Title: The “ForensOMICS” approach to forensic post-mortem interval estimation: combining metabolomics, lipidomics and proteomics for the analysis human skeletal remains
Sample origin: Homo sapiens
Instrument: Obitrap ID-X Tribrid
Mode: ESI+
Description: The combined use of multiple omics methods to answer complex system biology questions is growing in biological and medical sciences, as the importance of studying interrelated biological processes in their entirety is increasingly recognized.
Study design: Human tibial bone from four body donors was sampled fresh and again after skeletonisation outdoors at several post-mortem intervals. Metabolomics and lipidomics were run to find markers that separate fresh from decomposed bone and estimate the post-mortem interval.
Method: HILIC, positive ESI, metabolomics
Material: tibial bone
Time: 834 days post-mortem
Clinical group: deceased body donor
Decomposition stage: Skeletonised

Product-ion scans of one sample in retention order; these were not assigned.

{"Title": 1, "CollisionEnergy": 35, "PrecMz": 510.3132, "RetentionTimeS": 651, "Mz": [70.0647, 124.0802, 146.1746, 224.2722, 237.1332, 255.9478, 274.8988, 375.9204, 401.2888, 510.3130], "y": [0.27, 0.07, 0.08, 0.09, 0.11, 0.10, 0.09, 0.08, 0.08, 1.00]}

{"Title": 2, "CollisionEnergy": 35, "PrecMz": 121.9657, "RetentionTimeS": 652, "Mz": [76.1029, 93.0568, 112.9906], "y": [0.85, 1.00, 0.91]}

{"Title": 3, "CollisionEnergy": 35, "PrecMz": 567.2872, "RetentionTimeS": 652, "Mz": [89.0592, 127.0862, 148.1230, 180.8130, 239.0226, 292.8947, 308.1716, 503.2875, 545.1098, 567.2869], "y": [0.28, 0.24, 0.12, 0.11, 0.11, 0.11, 0.11, 0.12, 0.12, 1.00]}

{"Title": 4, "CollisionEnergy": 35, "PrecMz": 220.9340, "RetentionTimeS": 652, "Mz": [59.6316, 59.7252, 66.8350, 70.6697, 86.3594, 90.0528, 90.9761, 102.1833, 173.4563, 173.4635], "y": [0.19, 0.22, 0.20, 0.27, 0.18, 0.19, 1.00, 0.18, 0.21, 0.39]}

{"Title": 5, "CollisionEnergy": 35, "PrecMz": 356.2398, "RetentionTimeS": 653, "Mz": [70.0647, 90.9761, 92.8751, 106.8977, 129.1012, 144.9372, 157.1078, 220.9333, 332.8091, 356.2394], "y": [0.27, 0.28, 0.14, 0.12, 0.18, 0.15, 0.16, 0.15, 0.17, 1.00]}

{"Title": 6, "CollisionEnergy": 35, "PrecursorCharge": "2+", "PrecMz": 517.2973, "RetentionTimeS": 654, "Mz": [147.3424, 147.3517, 147.3601, 147.3691, 173.4641, 455.6860, 517.2977, 571.9192, 788.7565, 964.8592], "y": [0.67, 0.90, 1.00, 0.78, 0.72, 0.62, 0.85, 0.55, 0.58, 0.57]}

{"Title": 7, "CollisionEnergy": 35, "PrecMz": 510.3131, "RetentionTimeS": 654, "Mz": [70.0647, 133.0373, 221.0384, 510.3130], "y": [0.25, 0.15, 0.18, 1.00]}

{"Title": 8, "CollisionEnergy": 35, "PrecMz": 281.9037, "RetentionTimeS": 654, "Mz": [84.0454, 86.9329, 90.9761, 103.8726, 134.8916, 155.0454, 163.9326, 177.0654, 248.2790], "y": [0.42, 0.40, 1.00, 0.41, 0.40, 0.41, 0.45, 0.44, 0.48]}

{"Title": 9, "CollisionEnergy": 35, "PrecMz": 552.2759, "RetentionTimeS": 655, "Mz": [89.0592, 155.0806, 171.0757, 268.1277, 285.1550, 374.3718, 382.2077, 438.1978, 456.9332, 552.2765], "y": [0.19, 0.17, 0.20, 0.16, 0.32, 0.13, 0.41, 0.12, 0.11, 1.00]}

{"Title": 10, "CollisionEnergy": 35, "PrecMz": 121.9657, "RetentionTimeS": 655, "Mz": [93.0569, 94.0646], "y": [1.00, 0.99]}

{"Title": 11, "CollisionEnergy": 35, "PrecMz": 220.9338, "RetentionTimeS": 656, "Mz": [55.2283, 59.4067, 59.5281, 90.9763, 104.1970, 116.6062, 135.7484, 173.4561, 173.4637, 202.6132], "y": [0.22, 0.20, 0.22, 1.00, 0.20, 0.22, 0.19, 0.23, 0.61, 0.21]}

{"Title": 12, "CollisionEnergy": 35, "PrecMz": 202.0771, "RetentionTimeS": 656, "Mz": [72.0803, 74.0991, 102.0906, 147.0544, 170.9622, 187.9518, 202.0768], "y": [0.05, 0.03, 0.04, 0.03, 0.03, 0.03, 1.00]}

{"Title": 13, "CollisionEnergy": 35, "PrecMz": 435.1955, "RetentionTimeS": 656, "Mz": [113.9776, 229.1735, 235.1444, 295.1169, 435.1956], "y": [0.09, 0.09, 0.09, 0.10, 1.00]}

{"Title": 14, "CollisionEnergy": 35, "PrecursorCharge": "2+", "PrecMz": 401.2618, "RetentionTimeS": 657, "Mz": [133.0856, 147.3422, 147.3517, 147.3605, 147.3706, 173.4610, 250.3031, 394.2411, 401.2623, 453.0730], "y": [0.48, 0.72, 0.86, 0.74, 0.49, 1.00, 0.49, 0.49, 0.55, 0.48]}

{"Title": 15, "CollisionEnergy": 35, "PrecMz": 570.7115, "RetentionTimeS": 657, "Mz": [89.0593, 133.0853, 275.1625, 506.2834], "y": [1.00, 0.57, 0.40, 0.48]}

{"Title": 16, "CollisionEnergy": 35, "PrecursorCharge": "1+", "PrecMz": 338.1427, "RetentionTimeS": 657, "Mz": [104.0854, 106.9007, 277.8215, 338.1425], "y": [0.04, 0.03, 0.04, 1.00]}

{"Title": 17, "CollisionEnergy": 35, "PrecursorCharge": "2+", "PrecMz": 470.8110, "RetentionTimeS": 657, "Mz": [147.3532, 147.3629, 147.3719, 173.4610, 318.7909, 363.7887, 381.8009, 489.8064, 808.1673, 871.9598], "y": [0.52, 0.71, 0.43, 0.59, 0.52, 0.73, 0.58, 1.00, 0.42, 0.41]}

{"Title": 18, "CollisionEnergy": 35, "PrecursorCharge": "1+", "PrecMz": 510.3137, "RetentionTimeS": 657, "Mz": [70.0648, 93.9155, 169.1076, 359.7095, 493.2854, 510.3128], "y": [0.11, 0.05, 0.06, 0.06, 0.07, 1.00]}

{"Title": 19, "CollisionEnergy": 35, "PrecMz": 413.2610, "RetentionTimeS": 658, "Mz": [70.0647, 104.9444, 115.0860, 126.8501, 147.1654, 191.9083, 249.2838, 285.1539, 316.2042, 413.2622], "y": [0.58, 0.35, 0.56, 0.34, 0.31, 0.36, 0.33, 0.42, 0.30, 1.00]}

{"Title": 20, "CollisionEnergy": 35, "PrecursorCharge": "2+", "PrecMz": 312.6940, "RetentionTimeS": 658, "Mz": [84.0804, 127.0862, 129.1016, 131.0043, 169.1329, 173.4589, 227.1142, 464.1097, 498.2863, 553.6311], "y": [0.80, 0.26, 0.86, 0.23, 0.51, 1.00, 0.23, 0.23, 0.24, 0.32]}

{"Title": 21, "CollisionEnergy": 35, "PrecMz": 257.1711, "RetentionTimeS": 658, "Mz": [70.0647, 112.0863, 135.9064, 194.7651], "y": [1.00, 0.48, 0.11, 0.11]}

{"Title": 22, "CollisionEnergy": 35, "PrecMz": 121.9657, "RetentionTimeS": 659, "Mz": [80.0492, 93.0570], "y": [0.72, 1.00]}

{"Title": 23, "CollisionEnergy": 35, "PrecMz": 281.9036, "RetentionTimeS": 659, "Mz": [64.9480, 71.0551, 90.9760], "y": [0.74, 0.90, 1.00]}

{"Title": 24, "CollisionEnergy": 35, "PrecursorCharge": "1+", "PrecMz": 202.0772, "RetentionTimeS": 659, "Mz": [63.2274, 64.7075, 65.2614, 67.7002, 88.0909, 119.4436, 129.2051, 138.5119, 173.4586, 202.0769], "y": [0.03, 0.03, 0.03, 0.03, 0.03, 0.03, 0.03, 0.03, 0.11, 1.00]}

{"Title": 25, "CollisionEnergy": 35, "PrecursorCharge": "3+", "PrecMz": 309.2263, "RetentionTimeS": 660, "Mz": [145.1497, 160.1321, 163.4737, 166.8693, 173.4573, 186.1492, 192.5690, 223.9790, 311.8457, 386.1496], "y": [0.24, 0.30, 0.24, 0.24, 1.00, 0.27, 0.27, 0.25, 0.26, 0.31]}

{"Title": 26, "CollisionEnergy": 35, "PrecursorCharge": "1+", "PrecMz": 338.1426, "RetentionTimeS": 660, "Mz": [134.9001, 149.9373, 179.9010, 255.1300, 257.9023, 338.1425], "y": [0.06, 0.07, 0.07, 0.07, 0.07, 1.00]}

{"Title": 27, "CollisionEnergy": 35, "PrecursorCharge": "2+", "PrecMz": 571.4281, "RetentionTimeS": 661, "Mz": [133.0852, 147.3452, 147.3552, 147.3634, 147.3735, 173.4573, 173.4643, 389.4544, 425.8922, 656.1619], "y": [0.90, 0.68, 0.84, 1.00, 0.69, 0.65, 0.58, 0.68, 0.58, 0.63]}

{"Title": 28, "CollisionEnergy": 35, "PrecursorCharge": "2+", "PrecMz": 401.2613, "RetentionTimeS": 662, "Mz": [133.0853, 173.3321, 173.4554, 173.4647, 229.7088, 230.1254, 355.2068, 401.2618, 505.5763, 567.4273], "y": [0.22, 0.21, 0.45, 1.00, 0.21, 0.24, 0.21, 0.23, 0.25, 0.24]}

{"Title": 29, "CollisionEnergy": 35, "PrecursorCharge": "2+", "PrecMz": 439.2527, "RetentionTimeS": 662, "Mz": [173.4591, 239.5992, 241.8297, 418.7316, 488.9906, 667.1644, 751.1009, 795.1144, 797.8708, 834.5687], "y": [1.00, 0.10, 0.10, 0.10, 0.11, 0.10, 0.11, 0.11, 0.11, 0.11]}

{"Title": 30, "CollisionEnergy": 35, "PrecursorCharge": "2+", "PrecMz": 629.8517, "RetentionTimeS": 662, "Mz": [147.3556, 147.3651, 173.4577, 173.4645, 359.8436, 538.8610, 588.7892, 629.8519, 709.5161, 925.0109], "y": [0.45, 0.51, 0.33, 0.39, 0.30, 0.28, 0.26, 1.00, 0.28, 0.27]}

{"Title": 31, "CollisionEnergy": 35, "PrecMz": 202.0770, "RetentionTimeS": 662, "Mz": [55.9381, 77.0731, 83.0322, 202.0769], "y": [0.03, 0.04, 0.03, 1.00]}

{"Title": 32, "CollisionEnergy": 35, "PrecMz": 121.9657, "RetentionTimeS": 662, "Mz": [56.9451, 79.0536, 80.0489, 88.8875, 93.0569, 94.0644], "y": [0.78, 0.79, 1.00, 0.73, 0.96, 0.98]}

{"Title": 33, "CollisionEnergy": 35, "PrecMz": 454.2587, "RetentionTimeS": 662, "Mz": [70.0646, 89.0247, 90.9763, 105.9113, 244.9127], "y": [0.80, 1.00, 0.78, 0.72, 0.73]}

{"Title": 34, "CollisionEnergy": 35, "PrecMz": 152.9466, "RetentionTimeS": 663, "Mz": [51.2107, 55.2160, 64.8004, 73.6210, 77.2173, 77.4447, 91.1730, 95.2704, 116.5368, 135.6077], "y": [0.97, 0.89, 0.88, 0.95, 0.87, 0.85, 0.93, 1.00, 0.96, 0.88]}

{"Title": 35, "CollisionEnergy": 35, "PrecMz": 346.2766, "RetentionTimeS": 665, "Mz": [75.0257, 75.0281, 93.0361, 117.0725, 147.8312, 181.1064, 254.9393, 304.2294, 312.3039, 334.7632], "y": [0.83, 0.30, 0.89, 0.71, 0.31, 0.33, 0.33, 1.00, 0.30, 0.33]}

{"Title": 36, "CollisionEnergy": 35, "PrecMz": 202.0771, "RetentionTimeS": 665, "Mz": [53.0586, 77.0875, 177.8549, 179.8954, 202.0768], "y": [0.03, 0.03, 0.03, 0.03, 1.00]}

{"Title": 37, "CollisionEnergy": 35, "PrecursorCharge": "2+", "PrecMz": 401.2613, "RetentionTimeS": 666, "Mz": [89.0591, 133.0852, 173.4636, 246.8300, 328.8306, 343.2907, 386.6062, 401.2617, 421.4402, 598.8496], "y": [0.34, 0.33, 0.59, 0.32, 0.40, 0.42, 0.35, 1.00, 0.34, 0.34]}

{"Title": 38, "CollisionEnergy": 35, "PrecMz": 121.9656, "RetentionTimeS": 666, "Mz": [65.0200, 93.0567, 93.8738], "y": [0.73, 1.00, 0.65]}

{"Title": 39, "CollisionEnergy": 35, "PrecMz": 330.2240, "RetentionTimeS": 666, "Mz": [82.0486, 98.9837, 144.8151, 187.9272, 239.1871, 330.2231], "y": [0.41, 0.58, 0.36, 0.37, 0.36, 1.00]}

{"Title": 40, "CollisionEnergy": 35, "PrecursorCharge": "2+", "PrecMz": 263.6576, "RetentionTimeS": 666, "Mz": [86.0595, 106.1240, 147.3238, 147.3421, 147.3506, 147.3605, 147.3693, 173.4576, 309.7289, 478.0594], "y": [1.00, 0.39, 0.36, 0.46, 0.75, 0.72, 0.47, 0.60, 0.42, 0.39]}

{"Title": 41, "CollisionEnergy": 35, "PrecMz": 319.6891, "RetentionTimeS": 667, "Mz": [70.0648, 72.0802, 86.0695, 129.1015, 146.1935, 247.7879], "y": [1.00, 0.73, 0.39, 1.00, 0.46, 0.48]}

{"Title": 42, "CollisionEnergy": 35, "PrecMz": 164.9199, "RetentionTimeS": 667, "Mz": [51.7195, 55.8297, 79.7001, 104.1474, 119.0291, 142.4908], "y": [0.96, 1.00, 0.89, 0.88, 0.90, 0.86]}

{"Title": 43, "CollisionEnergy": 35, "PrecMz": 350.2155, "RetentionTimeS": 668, "Mz": [77.0331, 90.9761, 114.9037, 159.9404, 212.0793, 236.1033, 256.9819, 350.2154], "y": [0.13, 0.43, 0.11, 0.13, 0.12, 0.15, 0.12, 1.00]}

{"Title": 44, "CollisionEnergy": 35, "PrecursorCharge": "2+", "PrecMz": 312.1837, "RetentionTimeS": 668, "Mz": [86.0595, 147.3394, 147.3485, 147.3588, 147.3674, 147.3767, 152.3790, 173.4600, 222.3324, 478.7636], "y": [0.55, 0.49, 0.79, 0.63, 0.51, 0.51, 0.45, 1.00, 0.40, 0.40]}

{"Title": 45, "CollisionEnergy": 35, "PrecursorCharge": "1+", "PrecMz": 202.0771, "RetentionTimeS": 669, "Mz": [108.1277, 109.0338, 113.9758, 124.9105, 202.0768], "y": [0.03, 0.03, 0.03, 0.03, 1.00]}

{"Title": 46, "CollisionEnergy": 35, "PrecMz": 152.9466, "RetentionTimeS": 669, "Mz": [66.0280, 80.0658, 81.9506, 98.0769, 113.9516, 126.0547, 149.1965], "y": [0.75, 0.67, 0.82, 0.87, 0.82, 1.00, 0.92]}

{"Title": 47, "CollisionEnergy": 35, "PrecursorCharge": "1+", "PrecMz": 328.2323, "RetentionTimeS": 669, "Mz": [72.0804, 80.0661, 88.9916, 98.9837, 114.1021, 185.1378, 197.1030], "y": [1.00, 0.41, 0.44, 0.88, 0.78, 0.41, 0.48]}

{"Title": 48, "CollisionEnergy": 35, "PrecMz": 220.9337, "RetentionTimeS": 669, "Mz": [58.0648, 90.9762, 115.9950, 118.1135, 208.0695], "y": [0.34, 1.00, 0.28, 0.22, 0.25]}

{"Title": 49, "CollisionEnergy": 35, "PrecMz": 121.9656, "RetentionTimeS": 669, "Mz": [52.9561, 80.0492, 84.0173, 94.0647, 103.1132], "y": [0.37, 0.43, 0.44, 1.00, 0.43]}

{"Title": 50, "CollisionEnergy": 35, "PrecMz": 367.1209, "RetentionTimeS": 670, "Mz": [69.0734, 285.3145, 315.1674, 329.8221, 331.7226, 367.1204], "y": [0.11, 0.11, 0.12, 0.10, 0.12, 1.00]}

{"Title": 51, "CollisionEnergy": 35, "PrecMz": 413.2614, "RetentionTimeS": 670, "Mz": [69.8917, 70.0648, 93.0946, 132.1195, 209.7823, 333.8419, 413.2613], "y": [0.10, 0.34, 0.09, 0.11, 0.11, 0.10, 1.00]}

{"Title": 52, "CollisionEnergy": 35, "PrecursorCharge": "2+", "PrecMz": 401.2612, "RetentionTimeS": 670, "Mz": [89.0591, 153.2979, 173.4552, 173.4646, 204.9161, 248.9674, 256.3200, 324.0163, 354.1488, 401.2611], "y": [0.15, 0.12, 0.30, 0.48, 0.12, 0.15, 0.15, 0.13, 0.17, 1.00]}

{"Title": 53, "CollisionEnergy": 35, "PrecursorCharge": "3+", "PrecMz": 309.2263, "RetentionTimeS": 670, "Mz": [147.3332, 147.3524, 147.3606, 147.3700, 173.4573, 173.4644, 207.4731, 398.2581, 544.7731, 564.2880], "y": [0.52, 1.00, 0.72, 0.61, 0.71, 0.64, 0.57, 0.56, 0.64, 0.62]}

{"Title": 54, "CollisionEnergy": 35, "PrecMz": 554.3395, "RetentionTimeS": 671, "Mz": [141.9855, 242.1481, 270.0170, 275.0530, 391.7031, 400.4211, 480.4498, 554.3389], "y": [0.13, 0.14, 0.12, 0.13, 0.14, 0.13, 0.14, 1.00]}

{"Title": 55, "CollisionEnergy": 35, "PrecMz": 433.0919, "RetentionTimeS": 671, "Mz": [133.0851, 203.0519, 365.1049, 387.0871], "y": [0.06, 0.06, 1.00, 0.09]}

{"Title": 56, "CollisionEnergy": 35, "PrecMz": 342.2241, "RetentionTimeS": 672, "Mz": [70.0647, 87.0435, 127.0860, 254.7783, 342.2236], "y": [0.48, 0.23, 0.42, 0.22, 1.00]}

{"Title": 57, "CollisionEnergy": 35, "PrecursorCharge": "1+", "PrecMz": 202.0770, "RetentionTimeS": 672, "Mz": [99.0831, 125.0488, 183.2259, 193.7782, 202.0769], "y": [0.03, 0.03, 0.03, 0.03, 1.00]}

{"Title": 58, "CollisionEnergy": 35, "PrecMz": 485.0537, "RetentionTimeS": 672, "Mz": [95.0941, 142.9473, 152.1242, 365.1052, 385.0307, 479.8624], "y": [0.09, 0.14, 0.12, 1.00, 0.10, 0.11]}

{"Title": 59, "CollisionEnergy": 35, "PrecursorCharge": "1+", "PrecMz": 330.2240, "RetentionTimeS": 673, "Mz": [70.0648, 72.0804, 98.9837, 112.0865, 115.0861, 129.1017, 157.1079, 197.1025, 313.1972, 330.2239], "y": [0.23, 0.27, 0.27, 0.12, 0.12, 0.32, 0.12, 0.12, 0.17, 1.00]}

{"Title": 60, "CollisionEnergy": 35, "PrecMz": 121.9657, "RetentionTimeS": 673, "Mz": [50.5812, 55.2581, 61.2143, 62.2376, 73.1406, 94.0646, 95.6710], "y": [0.77, 0.91, 0.86, 0.88, 0.98, 1.00, 0.78]}

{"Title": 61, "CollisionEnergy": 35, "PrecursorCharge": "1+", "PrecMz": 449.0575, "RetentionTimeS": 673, "Mz": [126.9969, 147.1176, 166.9619, 169.1091, 227.2710, 229.9444, 338.0371, 416.5051, 424.7298, 449.0584], "y": [0.20, 0.22, 1.00, 0.21, 0.21, 0.21, 0.21, 0.20, 0.20, 0.30]}

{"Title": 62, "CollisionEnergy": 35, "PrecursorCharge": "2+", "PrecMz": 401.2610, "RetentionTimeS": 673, "Mz": [173.4570, 173.4665, 232.1797, 247.6186, 254.2488, 401.2616, 436.7784, 601.5579, 644.4164, 731.7227], "y": [0.40, 0.22, 0.10, 0.10, 0.08, 1.00, 0.08, 0.09, 0.11, 0.08]}

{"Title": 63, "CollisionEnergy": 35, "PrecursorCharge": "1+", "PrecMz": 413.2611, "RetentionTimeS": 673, "Mz": [70.0647, 127.0859, 157.9951, 169.1081, 413.2614], "y": [0.27, 0.12, 0.08, 0.13, 1.00]}

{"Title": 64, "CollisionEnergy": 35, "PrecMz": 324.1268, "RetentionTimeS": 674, "Mz": [98.0917, 204.0524, 252.1902, 295.1552, 324.1266], "y": [0.09, 0.09, 0.10, 0.11, 1.00]}

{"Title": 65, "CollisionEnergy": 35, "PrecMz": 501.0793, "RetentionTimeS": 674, "Mz": [117.0904, 119.9969, 177.9185, 259.7478, 365.1050, 429.3809, 454.2087], "y": [0.10, 0.08, 0.09, 0.11, 1.00, 0.10, 0.09]}

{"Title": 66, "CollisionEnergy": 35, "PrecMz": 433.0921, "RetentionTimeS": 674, "Mz": [89.0593, 92.9545, 104.9917, 134.8286, 163.0905, 203.0519, 365.1051, 387.0878, 396.1336], "y": [0.06, 0.05, 0.07, 0.05, 0.05, 0.11, 1.00, 0.12, 0.05]}

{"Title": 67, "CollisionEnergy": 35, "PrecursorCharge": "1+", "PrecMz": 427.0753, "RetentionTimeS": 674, "Mz": [98.9748, 109.0361, 177.0063, 182.9959, 201.0063, 219.0163, 243.0168, 261.0276, 417.0081, 427.0755], "y": [0.90, 0.34, 0.39, 0.35, 1.00, 0.36, 0.70, 0.88, 0.41, 0.43]}

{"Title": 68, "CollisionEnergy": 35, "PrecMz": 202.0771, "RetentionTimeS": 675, "Mz": [56.8926, 62.0572, 79.0021, 107.9702, 123.0486, 181.1551, 188.0757, 202.0769], "y": [0.04, 0.03, 0.04, 0.04, 0.03, 0.05, 0.04, 1.00]}

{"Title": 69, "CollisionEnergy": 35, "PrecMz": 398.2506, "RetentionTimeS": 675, "Mz": [70.0647, 125.0300, 129.1015, 179.7802, 239.2964, 253.1297, 253.9509, 273.7056, 381.2258, 398.2506], "y": [0.30, 0.12, 0.17, 0.11, 0.12, 0.15, 0.12, 0.12, 0.19, 1.00]}

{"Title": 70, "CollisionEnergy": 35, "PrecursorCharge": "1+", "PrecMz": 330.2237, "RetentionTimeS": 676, "Mz": [70.0648, 72.0803, 98.9837, 112.0861, 115.0863, 129.1017, 154.0969, 157.1072, 313.1962, 330.2234], "y": [0.30, 0.23, 0.29, 0.11, 0.14, 0.25, 0.15, 0.18, 0.17, 1.00]}

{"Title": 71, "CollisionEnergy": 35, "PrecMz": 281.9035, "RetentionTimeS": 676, "Mz": [77.0778, 88.0437, 112.0175, 242.9508, 270.3344], "y": [0.88, 0.85, 0.80, 0.85, 1.00]}

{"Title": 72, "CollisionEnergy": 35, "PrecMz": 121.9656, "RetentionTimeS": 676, "Mz": [93.0568, 94.0646], "y": [0.73, 1.00]}

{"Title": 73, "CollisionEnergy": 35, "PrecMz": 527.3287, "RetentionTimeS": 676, "Mz": [89.0592, 129.1017, 133.0853, 186.1226, 203.2397, 221.1370, 247.8006, 371.2383, 472.0826, 527.3277], "y": [0.39, 0.32, 0.24, 0.16, 0.14, 0.17, 0.16, 0.14, 0.18, 1.00]}

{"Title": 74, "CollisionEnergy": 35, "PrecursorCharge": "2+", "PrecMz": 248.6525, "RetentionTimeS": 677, "Mz": [70.0647, 106.1077, 114.5678, 127.1157, 173.4563, 173.4635, 255.6617, 319.9747, 328.2074, 399.2452], "y": [1.00, 0.09, 0.09, 0.10, 0.10, 0.18, 0.09, 0.09, 0.13, 0.12]}

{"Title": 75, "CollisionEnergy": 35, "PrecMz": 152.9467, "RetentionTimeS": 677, "Mz": [97.0105, 106.0975, 108.0439, 121.8501, 126.0545], "y": [0.74, 0.83, 1.00, 0.68, 0.87]}

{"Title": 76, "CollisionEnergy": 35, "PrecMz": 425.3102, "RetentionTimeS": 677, "Mz": [68.0923, 70.0647, 90.1126, 90.9761, 251.0666, 370.3409], "y": [0.53, 1.00, 0.53, 0.67, 0.55, 0.54]}

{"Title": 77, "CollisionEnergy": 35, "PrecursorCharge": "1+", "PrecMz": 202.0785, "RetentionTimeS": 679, "Mz": [78.5126, 105.2713, 173.4554, 173.4646, 202.0769], "y": [0.03, 0.03, 0.07, 0.14, 1.00]}

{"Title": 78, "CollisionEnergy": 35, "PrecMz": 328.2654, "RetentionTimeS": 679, "Mz": [75.0256, 80.8778, 89.0591, 89.0880, 93.0362, 98.9837, 117.0724, 130.1667, 283.1735], "y": [0.43, 0.15, 0.24, 0.15, 0.49, 1.00, 0.17, 0.15, 0.20]}

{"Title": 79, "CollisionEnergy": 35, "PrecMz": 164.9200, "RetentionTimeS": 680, "Mz": [59.6632, 77.2254, 87.7285, 94.2352, 106.5051, 108.8350, 128.8021, 132.9703, 149.5992, 150.3435], "y": [0.80, 0.79, 0.80, 0.95, 0.81, 0.77, 0.94, 0.77, 0.83, 1.00]}

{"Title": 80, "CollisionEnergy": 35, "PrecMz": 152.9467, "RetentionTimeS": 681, "Mz": [50.0107, 55.9474, 58.9785, 80.0536, 116.0381], "y": [1.00, 0.80, 0.88, 0.84, 0.78]}

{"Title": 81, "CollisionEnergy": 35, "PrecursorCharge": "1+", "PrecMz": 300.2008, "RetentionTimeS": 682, "Mz": [59.0207, 75.1014, 77.8787, 86.0597, 164.9201, 184.9823, 288.0457], "y": [0.69, 0.56, 0.57, 0.91, 1.00, 0.55, 0.59]}

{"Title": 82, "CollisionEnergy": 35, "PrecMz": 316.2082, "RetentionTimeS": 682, "Mz": [58.0734, 67.0581, 70.0648, 79.0276, 95.8780, 101.0707, 171.1236, 285.1664, 316.2083], "y": [0.17, 0.18, 0.38, 0.17, 0.18, 0.31, 0.28, 0.27, 1.00]}

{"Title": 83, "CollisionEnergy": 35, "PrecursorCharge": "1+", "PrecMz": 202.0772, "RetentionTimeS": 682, "Mz": [55.9046, 103.9452, 133.8338, 202.0769], "y": [0.03, 0.04, 0.03, 1.00]}

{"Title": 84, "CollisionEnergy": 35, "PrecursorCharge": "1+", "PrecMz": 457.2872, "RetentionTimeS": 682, "Mz": [70.0647, 131.0810, 169.1077, 182.8311, 299.2191, 426.7701, 457.2870], "y": [0.20, 0.19, 0.19, 0.12, 0.14, 0.15, 1.00]}

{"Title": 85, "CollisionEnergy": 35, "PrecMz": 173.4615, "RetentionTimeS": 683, "Mz": [53.2059, 53.4104, 56.3365, 69.9066, 73.7779, 105.2609, 107.2769, 109.5157, 111.6720, 173.4618], "y": [0.13, 0.11, 0.12, 0.12, 0.10, 0.11, 0.11, 0.12, 0.13, 1.00]}

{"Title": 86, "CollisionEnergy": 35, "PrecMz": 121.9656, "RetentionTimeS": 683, "Mz": [58.8902, 62.9287, 67.9530, 80.0488, 93.0567, 94.0648], "y": [0.48, 0.54, 0.44, 0.57, 1.00, 0.66]}

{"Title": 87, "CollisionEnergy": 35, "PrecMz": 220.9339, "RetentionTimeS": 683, "Mz": [56.8421, 70.1272, 81.7860, 90.9762, 101.1543, 117.0693, 162.7039, 173.4579, 173.4667, 211.5434], "y": [0.20, 0.20, 0.19, 1.00, 0.19, 0.31, 0.18, 0.59, 0.32, 0.18]}

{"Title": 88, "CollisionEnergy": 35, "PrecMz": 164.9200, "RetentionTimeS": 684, "Mz": [57.7857, 93.2741, 97.1968, 116.3607, 153.7765], "y": [0.90, 0.89, 0.94, 1.00, 0.81]}

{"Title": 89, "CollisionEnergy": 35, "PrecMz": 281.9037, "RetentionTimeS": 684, "Mz": [64.9973, 79.8907, 90.9763, 106.1236, 150.1595, 177.8854, 221.8349, 237.9940], "y": [0.57, 0.57, 1.00, 0.62, 0.59, 0.66, 0.70, 0.63]}

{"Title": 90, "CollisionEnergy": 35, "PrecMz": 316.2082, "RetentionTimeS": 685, "Mz": [90.0638, 101.0707, 108.0200, 166.8809, 168.0850, 171.1244, 316.2084], "y": [0.17, 0.18, 0.22, 0.17, 0.21, 0.24, 1.00]}

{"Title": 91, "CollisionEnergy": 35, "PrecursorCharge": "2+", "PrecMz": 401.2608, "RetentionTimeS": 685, "Mz": [147.3447, 147.3553, 147.3633, 147.3733, 147.3825, 173.4562, 173.4636, 314.6694, 430.4144, 506.0721], "y": [0.50, 1.00, 0.71, 0.67, 0.52, 0.63, 0.80, 0.48, 0.50, 0.52]}

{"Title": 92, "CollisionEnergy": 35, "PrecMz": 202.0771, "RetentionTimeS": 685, "Mz": [55.0878, 56.2627, 74.1173, 85.1784, 97.1251, 105.5607, 115.5133, 146.6366, 173.4648, 202.0769], "y": [0.03, 0.03, 0.03, 0.03, 0.03, 0.03, 0.03, 0.03, 0.06, 1.00]}

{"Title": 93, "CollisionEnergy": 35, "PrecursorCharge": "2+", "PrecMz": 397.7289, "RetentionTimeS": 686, "Mz": [129.1015, 173.4558, 173.4650, 178.9244, 209.8664, 231.8792, 232.8792, 326.0978, 380.4884, 397.7277], "y": [0.27, 0.52, 1.00, 0.24, 0.25, 0.25, 0.23, 0.25, 0.26, 0.34]}

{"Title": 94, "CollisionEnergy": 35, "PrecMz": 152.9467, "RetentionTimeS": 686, "Mz": [55.2316, 66.3552, 68.1482, 82.0644, 89.6145, 92.1711, 96.5279, 108.0441, 111.8160, 145.5534], "y": [0.81, 0.81, 0.80, 0.92, 0.85, 0.96, 0.96, 1.00, 0.92, 0.88]}

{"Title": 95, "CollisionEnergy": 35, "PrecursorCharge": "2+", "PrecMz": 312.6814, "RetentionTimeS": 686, "Mz": [120.9890, 127.0860, 150.9963, 173.4561, 173.4648, 452.4572, 527.3019], "y": [0.40, 0.43, 0.42, 0.77, 0.91, 0.44, 1.00]}

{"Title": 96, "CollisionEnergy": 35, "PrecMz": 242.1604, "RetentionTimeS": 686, "Mz": [70.0647, 134.8530, 138.9682, 141.8965, 188.9817, 206.1072], "y": [1.00, 0.28, 0.27, 0.27, 0.29, 0.29]}

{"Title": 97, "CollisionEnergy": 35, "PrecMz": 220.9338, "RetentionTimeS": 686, "Mz": [58.0649, 75.6199, 82.6240, 90.9761, 98.2372, 135.6933, 136.9123, 146.6741, 150.7729, 173.4593], "y": [0.22, 0.16, 0.20, 1.00, 0.19, 0.15, 0.16, 0.17, 0.17, 0.95]}

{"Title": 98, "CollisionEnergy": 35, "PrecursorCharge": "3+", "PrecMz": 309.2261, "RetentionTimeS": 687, "Mz": [173.4626, 238.9942, 257.8748, 260.0055, 365.5218, 376.6160, 508.5577, 535.0262, 749.0039, 838.3280], "y": [1.00, 0.50, 0.55, 0.52, 0.53, 0.58, 0.50, 0.58, 0.54, 0.54]}

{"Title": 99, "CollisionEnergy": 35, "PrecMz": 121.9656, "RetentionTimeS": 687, "Mz": [68.9576, 69.8779, 71.8846, 80.0491, 93.0568, 94.0646], "y": [0.46, 0.57, 0.48, 0.86, 0.84, 1.00]}

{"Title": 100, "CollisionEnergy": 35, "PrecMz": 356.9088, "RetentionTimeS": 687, "Mz": [74.5630, 90.9762, 125.5733, 147.3457, 147.3559, 147.3645, 147.3742, 173.4569, 173.4641, 220.9333], "y": [0.35, 1.00, 0.34, 0.44, 0.52, 0.49, 0.45, 0.45, 0.42, 0.80]}

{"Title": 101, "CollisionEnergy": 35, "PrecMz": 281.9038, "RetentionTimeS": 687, "Mz": [67.9142, 90.9762, 129.0050, 244.1024], "y": [0.82, 1.00, 0.75, 0.85]}

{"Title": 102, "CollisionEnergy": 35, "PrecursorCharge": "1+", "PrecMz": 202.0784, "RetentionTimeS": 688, "Mz": [79.9723, 96.0516, 147.8985, 202.0769], "y": [0.03, 0.03, 0.03, 1.00]}

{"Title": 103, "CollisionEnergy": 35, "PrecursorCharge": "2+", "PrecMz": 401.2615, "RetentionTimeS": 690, "Mz": [133.0851, 173.4604, 177.4624, 208.4750, 232.4690, 260.9577, 277.3162, 353.1141, 596.2982, 775.6753], "y": [0.42, 1.00, 0.35, 0.33, 0.33, 0.36, 0.39, 0.35, 0.40, 0.37]}

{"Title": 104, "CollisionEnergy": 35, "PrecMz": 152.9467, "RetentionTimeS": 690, "Mz": [56.4762, 62.6213, 77.2307, 83.4296, 90.7146, 94.0204, 126.9630, 140.4905, 151.2468], "y": [0.88, 0.96, 1.00, 0.84, 0.86, 0.99, 0.97, 0.86, 0.86]}

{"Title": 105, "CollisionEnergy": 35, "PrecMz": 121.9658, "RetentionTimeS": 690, "Mz": [91.9446, 94.0649, 94.8989, 95.0486, 109.0929], "y": [0.83, 1.00, 0.99, 0.92, 0.89]}

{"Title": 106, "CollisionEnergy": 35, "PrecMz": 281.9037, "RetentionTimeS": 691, "Mz": [77.0173, 90.9760, 163.8495, 173.0950, 215.0050], "y": [0.37, 1.00, 0.48, 0.42, 0.43]}

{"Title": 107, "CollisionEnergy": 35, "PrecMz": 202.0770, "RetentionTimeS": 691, "Mz": [56.0842, 67.0787, 131.0569, 188.8255, 202.0769], "y": [0.03, 0.03, 0.03, 0.03, 1.00]}

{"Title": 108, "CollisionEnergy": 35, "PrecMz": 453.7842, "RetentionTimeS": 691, "Mz": [70.0649, 98.9441, 171.8280, 189.0598, 237.2395, 286.8759, 424.5042], "y": [1.00, 0.57, 0.70, 0.68, 0.76, 0.63, 0.64]}

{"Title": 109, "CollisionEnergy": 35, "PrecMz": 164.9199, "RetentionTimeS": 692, "Mz": [50.6115, 51.9159, 52.2129, 59.6311, 61.0754, 65.4263, 127.7916, 146.1687], "y": [0.84, 1.00, 0.90, 0.82, 0.85, 0.89, 0.92, 1.00]}

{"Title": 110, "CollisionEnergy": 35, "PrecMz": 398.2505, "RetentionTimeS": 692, "Mz": [70.0647, 134.9100, 165.8614, 169.1079, 236.8157, 266.3021, 398.2505], "y": [0.38, 0.23, 0.23, 0.25, 0.23, 0.21, 1.00]}

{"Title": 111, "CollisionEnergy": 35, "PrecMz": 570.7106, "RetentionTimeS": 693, "Mz": [89.0591, 89.9831, 90.0974, 128.8751, 169.0180, 203.0640, 230.0149, 256.0706, 486.8847, 488.8655], "y": [1.00, 0.45, 0.39, 0.43, 0.42, 0.38, 0.42, 0.43, 0.45, 0.43]}

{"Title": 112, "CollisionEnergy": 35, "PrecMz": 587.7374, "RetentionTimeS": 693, "Mz": [96.0960, 182.2368, 246.9738, 325.9085, 478.0839, 532.2215], "y": [0.73, 0.94, 0.85, 0.85, 0.88, 1.00]}

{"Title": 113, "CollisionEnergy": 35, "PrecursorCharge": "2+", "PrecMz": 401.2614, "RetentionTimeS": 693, "Mz": [89.0592, 147.3428, 147.3521, 147.3596, 147.3698, 147.3782, 173.4618, 224.7780, 538.9260, 639.0964], "y": [0.70, 0.54, 0.62, 0.69, 0.49, 0.59, 1.00, 0.44, 0.44, 0.48]}

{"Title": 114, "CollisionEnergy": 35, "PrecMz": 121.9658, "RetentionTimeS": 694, "Mz": [80.0491, 86.0589, 93.0569, 101.9381], "y": [1.00, 0.75, 0.69, 0.64]}

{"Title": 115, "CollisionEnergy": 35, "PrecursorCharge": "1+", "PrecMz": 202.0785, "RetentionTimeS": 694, "Mz": [53.8370, 58.1419, 58.1436, 62.9847, 90.4504, 100.0380, 138.4456, 173.4600, 196.6490, 202.0770], "y": [0.04, 0.03, 0.03, 0.04, 0.04, 0.04, 0.03, 0.11, 0.04, 1.00]}

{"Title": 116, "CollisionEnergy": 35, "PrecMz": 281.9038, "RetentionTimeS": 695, "Mz": [77.0893, 90.9762, 249.7605], "y": [0.64, 1.00, 0.58]}

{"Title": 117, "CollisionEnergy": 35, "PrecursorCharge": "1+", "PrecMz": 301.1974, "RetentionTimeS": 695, "Mz": [70.0648, 112.0859, 145.0967, 151.1126, 164.9197, 212.1606, 299.1747, 301.1976], "y": [0.95, 0.48, 1.00, 0.52, 0.72, 0.51, 0.53, 0.92]}

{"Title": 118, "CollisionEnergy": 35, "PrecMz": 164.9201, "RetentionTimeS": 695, "Mz": [57.0009, 70.0119, 79.9427, 97.1020, 97.8677], "y": [0.90, 0.86, 1.00, 0.85, 0.87]}
